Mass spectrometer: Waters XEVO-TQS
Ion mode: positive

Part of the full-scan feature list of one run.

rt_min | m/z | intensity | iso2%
8.11 | 423.809 | 2.9e7 | -
8.14 | 253.620 | 7.1e7 | -
8.14 | 279.041 | 6.0e7 | -
8.14 | 254.261 | 6.0e7 | -
8.14 | 278.657 | 5.0e7 | -
8.14 | 252.404 | 4.8e7 | -
8.14 | 278.593 | 4.2e7 | -
8.14 | 672.919 | 3.4e7 | -
8.14 | 628.809 | 3.3e7 | -
8.17 | 279.169 | 5.8e7 | -
8.17 | 278.721 | 5.3e7 | -
8.17 | 279.233 | 5.2e7 | -
8.17 | 717.093 | 3.7e7 | -
8.17 | 627.849 | 3.6e7 | -
8.17 | 717.413 | 3.4e7 | -
8.17 | 761.522 | 3.2e7 | -
8.17 | 688.284 | 2.9e7 | -
8.21 | 278.977 | 6.9e7 | -
8.21 | 279.105 | 6.4e7 | -
8.21 | 278.849 | 6.1e7 | -
8.21 | 278.913 | 6.1e7 | -
8.21 | 278.785 | 5.6e7 | -
8.21 | 655.762 | 5.5e7 | -
8.21 | 279.361 | 4.5e7 | -
8.21 | 849.418 | 4.1e7 | -
8.21 | 805.566 | 3.9e7 | -
8.21 | 279.425 | 3.6e7 | -
8.21 | 715.812 | 3.4e7 | -
8.24 | 279.297 | 5.0e7 | -
8.24 | 805.118 | 4.7e7 | -
8.24 | 849.290 | 4.5e7 | -
8.24 | 717.028 | 4.0e7 | -
8.24 | 628.745 | 3.6e7 | -
8.24 | 672.983 | 3.1e7 | -
8.28 | 655.506 | 5.9e7 | -
8.28 | 609.859 | 4.6e7 | -
8.28 | 805.054 | 4.6e7 | -
8.28 | 609.731 | 4.5e7 | -
8.28 | 363.496 | 4.3e7 | -
8.28 | 717.156 | 3.9e7 | -
8.28 | 672.791 | 3.8e7 | -
8.28 | 849.546 | 3.6e7 | -
8.31 | 363.432 | 5.6e7 | -
8.31 | 803.902 | 4.9e7 | -
8.31 | 761.073 | 4.4e7 | -
8.31 | 805.438 | 3.9e7 | -
8.31 | 573.752 | 3.6e7 | -
8.34 | 847.882 | 4.1e7 | -
8.41 | 832.902 | 8.3e7 | -
8.41 | 654.418 | 6.7e7 | -
8.41 | 521.253 | 4.5e7 | -
8.41 | 543.213 | 4.0e7 | -
8.45 | 655.890 | 9.1e7 | -
8.45 | 611.908 | 8.9e7 | -
8.45 | 657.618 | 8.4e7 | -
8.45 | 657.682 | 7.4e7 | -
8.45 | 657.747 | 7.1e7 | -
8.45 | 655.826 | 7.0e7 | -
8.45 | 657.874 | 6.3e7 | -
8.45 | 657.811 | 6.0e7 | -
8.45 | 658.003 | 5.7e7 | -
8.45 | 657.939 | 5.5e7 | -
8.45 | 658.131 | 5.5e7 | -
8.45 | 658.451 | 5.2e7 | -
8.45 | 658.067 | 5.1e7 | -
8.45 | 658.515 | 5.1e7 | -
8.45 | 658.387 | 5.1e7 | -
8.45 | 658.707 | 4.9e7 | -
8.45 | 658.643 | 4.9e7 | -
8.45 | 655.634 | 4.9e7 | -
8.45 | 658.579 | 4.8e7 | -
8.45 | 658.323 | 4.3e7 | -
8.45 | 551.216 | 4.2e7 | -
8.45 | 654.353 | 4.0e7 | -
8.48 | 804.798 | 5.0e7 | -
8.48 | 805.246 | 4.6e7 | -
8.51 | 804.990 | 4.7e7 | -
8.51 | 521.189 | 4.6e7 | -
8.51 | 776.054 | 4.0e7 | -
8.51 | 805.502 | 3.8e7 | -
8.51 | 583.995 | 3.5e7 | -
8.55 | 521.445 | 5.7e7 | -
8.55 | 521.318 | 5.6e7 | -
8.55 | 543.277 | 4.3e7 | -
8.55 | 499.230 | 4.2e7 | -
8.55 | 761.329 | 4.0e7 | -
8.55 | 521.766 | 3.8e7 | -
8.58 | 521.510 | 5.5e7 | -
8.58 | 499.294 | 4.5e7 | -
8.58 | 521.702 | 4.3e7 | -
8.58 | 499.486 | 4.3e7 | -
8.58 | 499.166 | 4.1e7 | -
8.62 | 537.387 | 6.6e7 | -
8.62 | 537.451 | 6.4e7 | -
8.62 | 537.579 | 6.2e7 | -
8.62 | 537.643 | 6.0e7 | -
8.62 | 537.707 | 5.4e7 | -
8.62 | 761.201 | 4.4e7 | -
8.62 | 716.900 | 4.2e7 | -
8.62 | 761.137 | 4.1e7 | -
8.62 | 805.374 | 3.9e7 | -
8.62 | 717.156 | 3.8e7 | -
8.62 | 717.349 | 3.8e7 | -
8.65 | 521.574 | 4.8e7 | -
8.65 | 848.842 | 4.5e7 | -
8.65 | 68.744 | 4.5e7 | -
8.65 | 761.009 | 4.4e7 | -
8.65 | 848.906 | 4.4e7 | -
8.65 | 521.638 | 4.3e7 | -
8.65 | 543.341 | 4.3e7 | -
8.65 | 761.265 | 4.1e7 | -
8.65 | 717.220 | 4.1e7 | -
8.65 | 849.482 | 4.0e7 | -
8.65 | 819.970 | 3.8e7 | -
8.65 | 717.285 | 3.7e7 | -
8.65 | 565.365 | 3.6e7 | -
8.68 | 655.442 | 7.5e7 | -
8.68 | 655.378 | 7.4e7 | -
8.68 | 655.570 | 5.8e7 | -
8.68 | 521.381 | 5.4e7 | -
8.68 | 655.698 | 5.2e7 | -
8.68 | 848.778 | 4.8e7 | -
8.68 | 849.034 | 4.5e7 | -
8.68 | 521.061 | 3.9e7 | -
8.68 | 849.354 | 3.9e7 | -
8.68 | 543.597 | 3.8e7 | -
8.72 | 804.926 | 5.3e7 | -
8.75 | 658.899 | 9.3e7 | -
8.75 | 573.239 | 5.4e7 | -
8.79 | 551.792 | 5.7e7 | -
8.79 | 551.280 | 5.3e7 | -
8.79 | 551.664 | 4.8e7 | -
8.85 | 551.856 | 8.9e7 | -
8.92 | 521.510 | 4.9e7 | -
8.92 | 716.836 | 4.9e7 | -
8.92 | 849.290 | 4.8e7 | -
8.92 | 849.162 | 4.6e7 | -
8.92 | 628.745 | 4.4e7 | -
8.96 | 705.441 | 9.0e7 | -
8.96 | 705.313 | 8.7e7 | -
8.96 | 705.377 | 8.6e7 | -
8.96 | 705.505 | 7.7e7 | -
8.96 | 705.057 | 7.5e7 | -
8.96 | 705.569 | 7.4e7 | -
8.96 | 705.633 | 6.7e7 | -
8.96 | 705.697 | 6.2e7 | -
8.96 | 115.814 | 5.9e7 | -
8.96 | 716.708 | 5.5e7 | -
8.96 | 705.889 | 5.4e7 | -
8.96 | 706.017 | 5.0e7 | -
8.96 | 706.145 | 4.9e7 | -
8.96 | 705.825 | 4.9e7 | -
8.96 | 706.209 | 4.6e7 | -
8.96 | 706.337 | 4.5e7 | -
8.96 | 706.465 | 4.4e7 | -
8.96 | 521.253 | 4.4e7 | -
8.96 | 716.964 | 4.2e7 | -
8.96 | 706.529 | 4.2e7 | -
8.96 | 627.849 | 4.0e7 | -
8.96 | 573.623 | 3.9e7 | -
8.96 | 612.356 | 3.8e7 | -
8.96 | 628.809 | 3.8e7 | -
8.99 | 705.121 | 8.2e7 | -
8.99 | 705.249 | 8.0e7 | -
8.99 | 705.185 | 8.0e7 | -
8.99 | 704.993 | 6.9e7 | -
8.99 | 704.929 | 5.6e7 | -
8.99 | 705.761 | 5.2e7 | -
8.99 | 705.953 | 5.1e7 | -
8.99 | 744.429 | 4.9e7 | -
8.99 | 672.791 | 4.7e7 | -
8.99 | 761.329 | 4.7e7 | -
8.99 | 573.559 | 4.6e7 | -
8.99 | 715.876 | 4.6e7 | -
8.99 | 699.999 | 4.6e7 | -
8.99 | 521.638 | 4.5e7 | -
8.99 | 700.512 | 4.5e7 | -
8.99 | 115.622 | 4.3e7 | -
8.99 | 700.576 | 4.3e7 | -
8.99 | 761.457 | 4.2e7 | -
8.99 | 704.865 | 4.1e7 | -
8.99 | 744.044 | 4.1e7 | -
8.99 | 788.601 | 4.1e7 | -
8.99 | 700.704 | 3.7e7 | -
9.02 | 761.009 | 5.2e7 | -
9.02 | 804.926 | 5.0e7 | -
9.02 | 804.862 | 5.0e7 | -
9.02 | 776.182 | 4.8e7 | -
9.02 | 99.996 | 4.8e7 | -
9.02 | 848.970 | 4.8e7 | -
9.02 | 804.990 | 4.7e7 | -
9.02 | 804.798 | 4.7e7 | -
9.02 | 776.246 | 4.7e7 | -
9.02 | 700.191 | 4.7e7 | -
9.02 | 788.281 | 4.6e7 | -
9.02 | 761.265 | 4.6e7 | -
9.02 | 744.108 | 4.5e7 | -
9.02 | 805.310 | 4.3e7 | -
9.02 | 788.089 | 4.3e7 | -
9.02 | 744.557 | 4.3e7 | -
9.02 | 543.277 | 4.2e7 | -
9.02 | 776.118 | 4.1e7 | -
9.02 | 776.374 | 4.1e7 | -
9.02 | 849.354 | 4.1e7 | -
9.02 | 805.438 | 4.1e7 | -
9.02 | 776.054 | 4.1e7 | -
9.02 | 776.502 | 4.0e7 | -
9.02 | 99.740 | 4.0e7 | -
9.02 | 100.316 | 3.9e7 | -
9.02 | 551.600 | 3.8e7 | -
9.02 | 849.546 | 3.7e7 | -
9.02 | 520.997 | 3.6e7 | -
9.06 | 116.263 | 6.3e7 | -
9.06 | 761.137 | 4.9e7 | -
9.06 | 700.063 | 4.8e7 | -
9.06 | 551.536 | 4.7e7 | -
9.06 | 744.300 | 4.7e7 | -
9.06 | 805.246 | 4.7e7 | -
9.06 | 100.060 | 4.7e7 | -
9.06 | 499.422 | 4.6e7 | -
9.06 | 671.895 | 4.6e7 | -
9.06 | 99.868 | 4.6e7 | -
9.06 | 788.473 | 4.5e7 | -
9.06 | 100.124 | 4.5e7 | -
9.06 | 499.294 | 4.5e7 | -
9.06 | 499.486 | 4.4e7 | -
9.06 | 543.213 | 4.3e7 | -
9.06 | 699.935 | 4.3e7 | -
9.06 | 717.028 | 4.1e7 | -
9.06 | 849.482 | 4.0e7 | -
9.06 | 849.418 | 4.0e7 | -
9.06 | 700.640 | 4.0e7 | -
9.06 | 584.123 | 3.8e7 | -
9.06 | 788.665 | 3.7e7 | -
9.06 | 595.391 | 3.6e7 | -
9.09 | 565.429 | 9.4e7 | -
9.09 | 565.301 | 9.3e7 | -
9.09 | 565.237 | 9.0e7 | -
9.09 | 565.685 | 8.5e7 | -
9.09 | 565.173 | 8.5e7 | -
9.09 | 565.749 | 8.1e7 | -
9.09 | 565.045 | 7.3e7 | -
9.09 | 565.941 | 6.1e7 | -
9.09 | 564.981 | 5.9e7 | -
9.09 | 565.877 | 5.9e7 | -
9.09 | 759.857 | 5.3e7 | -
9.09 | 99.804 | 4.9e7 | -
9.09 | 100.188 | 4.8e7 | -
9.09 | 832.518 | 4.8e7 | -
9.09 | 99.932 | 4.7e7 | -
9.09 | 543.469 | 4.6e7 | -
9.09 | 100.252 | 4.6e7 | -
9.09 | 716.900 | 4.4e7 | -
9.09 | 832.326 | 4.4e7 | -
9.09 | 584.507 | 4.0e7 | -
9.09 | 584.315 | 3.9e7 | -
9.09 | 584.059 | 3.9e7 | -
9.09 | 761.522 | 3.8e7 | -
9.09 | 584.443 | 3.8e7 | -
9.09 | 832.134 | 3.7e7 | -
9.09 | 587.388 | 3.7e7 | -
9.09 | 805.566 | 3.7e7 | -
9.09 | 671.831 | 3.6e7 | -
9.09 | 743.980 | 3.5e7 | -
9.09 | 251.955 | 3.5e7 | -
9.09 | 832.069 | 3.5e7 | -
9.09 | 717.541 | 3.4e7 | -
9.13 | 565.109 | 7.7e7 | -
9.13 | 116.135 | 7.4e7 | -
9.13 | 116.070 | 7.2e7 | -
9.13 | 116.199 | 7.1e7 | -
9.13 | 116.006 | 7.1e7 | -
9.13 | 565.813 | 7.0e7 | -
9.13 | 115.942 | 6.9e7 | -
9.13 | 115.878 | 6.6e7 | -
9.13 | 115.750 | 5.9e7 | -
9.13 | 760.881 | 5.8e7 | -
9.13 | 847.946 | 5.6e7 | -
9.13 | 115.686 | 5.5e7 | -
9.13 | 761.073 | 5.3e7 | -
9.13 | 760.945 | 5.3e7 | -
9.13 | 116.327 | 5.0e7 | -
9.13 | 761.201 | 4.7e7 | -
9.13 | 805.182 | 4.6e7 | -
9.13 | 788.153 | 4.5e7 | -
9.13 | 820.098 | 4.5e7 | -
9.13 | 805.502 | 4.3e7 | -
9.13 | 832.454 | 4.3e7 | -
9.13 | 847.882 | 4.1e7 | -
9.13 | 521.125 | 3.9e7 | -
9.13 | 761.585 | 3.8e7 | -
9.13 | 776.566 | 3.8e7 | -
9.13 | 99.676 | 3.6e7 | -
9.13 | 759.793 | 3.6e7 | -
9.13 | 715.812 | 3.6e7 | -
9.13 | 849.610 | 3.5e7 | -
9.13 | 543.725 | 3.4e7 | -
9.16 | 69.064 | 7.1e7 | -
9.16 | 68.872 | 6.6e7 | -
9.16 | 68.936 | 6.5e7 | -
9.16 | 69.192 | 6.3e7 | -
9.16 | 68.808 | 6.2e7 | -
9.16 | 69.000 | 6.2e7 | -
9.16 | 69.128 | 6.1e7 | -
9.16 | 68.744 | 6.0e7 | -
9.16 | 69.256 | 5.5e7 | -
9.16 | 68.680 | 5.4e7 | -
9.16 | 543.341 | 4.8e7 | -
9.16 | 849.226 | 4.8e7 | -
9.16 | 68.616 | 4.8e7 | -
9.16 | 848.842 | 4.8e7 | -
9.16 | 69.320 | 4.7e7 | -
9.16 | 805.054 | 4.7e7 | -
9.16 | 849.098 | 4.6e7 | -
9.16 | 521.574 | 4.5e7 | -
9.16 | 849.034 | 4.5e7 | -
9.16 | 848.906 | 4.5e7 | -
9.16 | 776.310 | 4.4e7 | -
9.16 | 499.230 | 4.3e7 | -
9.16 | 573.688 | 4.2e7 | -
9.16 | 521.702 | 4.1e7 | -
9.16 | 717.220 | 4.0e7 | -
9.16 | 732.329 | 3.8e7 | -
9.16 | 521.766 | 3.7e7 | -
9.16 | 499.614 | 3.7e7 | -
9.16 | 521.061 | 3.6e7 | -
9.16 | 521.830 | 3.4e7 | -
9.19 | 543.405 | 4.8e7 | -
9.19 | 655.570 | 4.8e7 | -
9.19 | 832.262 | 4.4e7 | -
9.19 | 658.515 | 3.9e7 | -
9.19 | 657.874 | 3.9e7 | -
9.19 | 658.451 | 3.8e7 | -
9.19 | 658.771 | 3.7e7 | -
9.19 | 658.067 | 3.7e7 | -
9.19 | 654.353 | 3.6e7 | -
9.23 | 363.368 | 5.5e7 | -
9.23 | 655.506 | 4.5e7 | -
9.23 | 499.358 | 4.5e7 | -
9.23 | 521.189 | 4.1e7 | -
9.33 | 171.784 | 2.2e7 | -
9.36 | 182.670 | 9.4e7 | -
9.36 | 182.606 | 9.3e7 | -
9.36 | 141.686 | 8.2e7 | -
9.36 | 182.542 | 8.1e7 | -
9.36 | 144.376 | 7.8e7 | -
9.36 | 183.311 | 7.5e7 | -
9.36 | 141.622 | 7.4e7 | -
9.36 | 142.199 | 7.3e7 | -
9.36 | 182.478 | 6.9e7 | -
9.36 | 141.558 | 6.6e7 | -
9.36 | 138.997 | 6.3e7 | -
9.36 | 142.263 | 6.2e7 | -
9.36 | 141.494 | 5.9e7 | -
9.36 | 138.933 | 5.3e7 | -
9.36 | 138.804 | 5.2e7 | -
9.36 | 139.061 | 5.1e7 | -
9.36 | 138.740 | 5.1e7 | -
9.36 | 138.676 | 4.8e7 | -
9.36 | 138.869 | 4.8e7 | -
9.36 | 139.125 | 4.7e7 | -
9.36 | 146.041 | 4.6e7 | -
9.36 | 141.430 | 4.5e7 | -
9.36 | 145.913 | 4.5e7 | -
9.36 | 139.189 | 4.4e7 | -
9.36 | 142.327 | 4.4e7 | -
9.36 | 183.375 | 4.3e7 | -
9.36 | 138.036 | 4.2e7 | -
9.36 | 138.612 | 4.2e7 | -
9.36 | 139.253 | 4.1e7 | -
9.36 | 137.716 | 3.9e7 | -
9.36 | 125.933 | 3.9e7 | -
9.36 | 138.548 | 3.8e7 | -
9.36 | 137.908 | 3.6e7 | -
9.36 | 125.997 | 3.6e7 | -
9.36 | 137.972 | 3.6e7 | -
9.36 | 98.075 | 3.4e7 | -
9.36 | 138.228 | 3.4e7 | -
9.36 | 182.414 | 3.2e7 | -
9.36 | 97.947 | 3.2e7 | -
9.36 | 139.893 | 3.2e7 | -
9.36 | 140.021 | 3.2e7 | -
9.36 | 98.011 | 3.1e7 | -
9.36 | 97.883 | 3.1e7 | -
9.36 | 167.173 | 3.1e7 | -
9.36 | 167.109 | 3.0e7 | -
9.36 | 97.691 | 2.9e7 | -
9.36 | 166.789 | 2.9e7 | -
9.36 | 97.819 | 2.9e7 | -
9.36 | 97.755 | 2.8e7 | -
9.36 | 138.484 | 2.8e7 | -
9.36 | 183.439 | 2.8e7 | -
9.36 | 166.661 | 2.8e7 | -
9.36 | 126.253 | 2.7e7 | -
9.36 | 139.637 | 2.7e7 | -
9.36 | 98.203 | 2.6e7 | -
9.36 | 97.627 | 2.4e7 | -
9.36 | 98.139 | 2.4e7 | -
9.36 | 147.514 | 2.2e7 | -
9.36 | 148.090 | 2.2e7 | -
